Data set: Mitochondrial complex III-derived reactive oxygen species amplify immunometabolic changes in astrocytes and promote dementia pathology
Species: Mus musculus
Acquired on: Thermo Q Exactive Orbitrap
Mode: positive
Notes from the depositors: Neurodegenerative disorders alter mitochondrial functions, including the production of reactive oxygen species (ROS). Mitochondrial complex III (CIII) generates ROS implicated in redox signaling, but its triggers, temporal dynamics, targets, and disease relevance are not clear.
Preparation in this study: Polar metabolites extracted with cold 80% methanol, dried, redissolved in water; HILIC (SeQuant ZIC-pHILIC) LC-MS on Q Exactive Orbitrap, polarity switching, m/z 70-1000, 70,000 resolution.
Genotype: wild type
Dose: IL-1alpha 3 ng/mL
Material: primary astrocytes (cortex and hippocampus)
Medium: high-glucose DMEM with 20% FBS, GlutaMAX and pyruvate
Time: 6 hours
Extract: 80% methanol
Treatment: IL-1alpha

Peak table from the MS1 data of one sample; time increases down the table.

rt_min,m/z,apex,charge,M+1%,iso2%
11.70,238.066,1.3e5,-,-,-
11.70,190.071,1.2e5,-,-,-
11.70,415.059,8.9e4,-,-,-
11.70,156.963,8.8e4,-,-,-
11.70,118.090,6.8e4,-,-,-
11.70,498.219,6.8e4,-,-,-
11.70,290.134,6.5e4,-,-,-
11.70,197.040,5.9e4,-,-,-
11.70,263.123,5.7e4,-,-,-
11.70,142.948,5.1e4,-,-,-
11.70,115.050,4.9e4,-,-,-
11.70,212.022,4.7e4,-,-,-
11.72,289.051,4.3e5,1,14,14
11.72,311.033,2.7e5,1,18,-
11.72,74.024,2.3e5,-,-,-
11.72,216.035,1.8e5,-,-,-
11.72,401.043,1.3e5,-,-,-
11.72,241.079,1.3e5,-,-,-
11.72,291.129,1.2e5,-,-,-
11.72,422.088,1.1e5,-,-,-
11.72,463.097,9.7e4,-,-,-
11.72,257.061,9.6e4,-,-,-
11.72,129.066,9.3e4,-,-,-
11.72,156.026,7.6e4,-,-,-
11.72,135.042,7.0e4,-,-,-
11.72,387.028,6.6e4,-,-,-
11.72,233.076,6.5e4,-,-,-
11.72,309.032,5.7e4,-,-,-
11.72,150.112,5.4e4,-,-,-
11.72,532.186,4.8e4,-,-,-
11.72,247.129,4.2e4,-,-,-
11.72,193.982,4.0e4,-,-,-
11.74,103.086,3.5e5,-,-,-
11.74,232.140,2.8e5,-,-,-
11.74,212.053,1.0e5,-,-,-
11.74,97.039,1.0e5,-,-,-
11.74,262.150,7.9e4,-,-,-
11.74,272.088,7.9e4,-,-,-
11.74,422.126,5.6e4,-,-,-
11.74,324.045,5.0e4,-,-,-
11.74,265.111,3.8e4,-,-,-
11.76,204.086,1.8e5,-,-,-
11.76,249.053,1.6e5,-,-,-
11.76,298.101,1.1e5,-,-,-
11.76,255.058,5.5e4,-,-,-
11.76,256.092,4.8e4,-,-,-
11.76,102.066,4.2e4,-,-,-
11.76,341.043,3.7e4,-,-,-
11.78,408.089,2.4e5,1,10,-
11.78,471.146,1.5e5,-,-,-
11.78,469.114,1.4e5,-,-,-
11.78,132.065,1.2e5,-,-,-
11.78,238.017,9.5e4,-,-,-
11.78,285.069,4.8e4,-,-,-
11.78,430.058,4.4e4,-,-,-
11.78,263.087,3.9e4,-,-,-
11.78,448.069,3.9e4,-,-,-
11.78,224.128,3.8e4,-,-,-
11.80,134.050,8.3e4,-,-,-
11.80,319.062,5.8e4,-,-,-
11.80,113.000,5.7e4,-,-,-
11.80,308.076,5.2e4,-,-,-
11.80,604.105,3.8e4,-,-,-
11.80,422.105,3.7e4,-,-,-
11.82,297.034,3.8e5,-,-,-
11.82,336.077,3.7e5,1,18,11
11.82,227.063,2.6e5,-,-,-
11.82,177.062,2.1e5,-,-,-
11.82,142.050,9.5e4,-,-,-
11.82,438.100,5.3e4,-,-,-
11.82,158.165,5.0e4,-,-,-
11.82,139.086,4.9e4,-,-,-
11.82,364.108,4.8e4,-,-,-
11.82,147.070,4.3e4,-,-,-
11.82,434.054,4.2e4,-,-,-
11.82,571.079,4.2e4,-,-,-
11.82,134.056,4.1e4,-,-,-
11.82,516.140,3.7e4,-,-,-
11.82,243.037,3.7e4,-,-,-
11.84,226.082,1.7e5,-,-,-
11.84,384.114,1.6e5,-,-,-
11.84,188.055,1.5e5,-,-,-
11.84,105.074,9.3e4,-,-,-
11.84,319.015,6.9e4,-,-,-
11.84,350.093,6.2e4,-,-,-
11.84,268.092,4.2e4,-,-,-
11.84,208.019,4.1e4,-,-,-
11.86,119.089,4.4e5,-,-,-
11.86,366.087,1.6e5,1,27,-
11.86,100.039,9.7e4,-,-,-
11.86,215.017,8.7e4,-,-,-
11.86,206.653,6.6e4,-,-,-
11.86,218.124,4.8e4,-,-,-
11.88,416.071,2.1e5,-,-,-
11.88,302.063,1.1e5,-,-,-
11.88,319.160,9.8e4,-,-,-
11.88,477.083,6.3e4,-,-,-
11.88,118.082,6.0e4,-,-,-
11.88,125.107,5.1e4,-,-,-
11.88,202.071,4.3e4,-,-,-
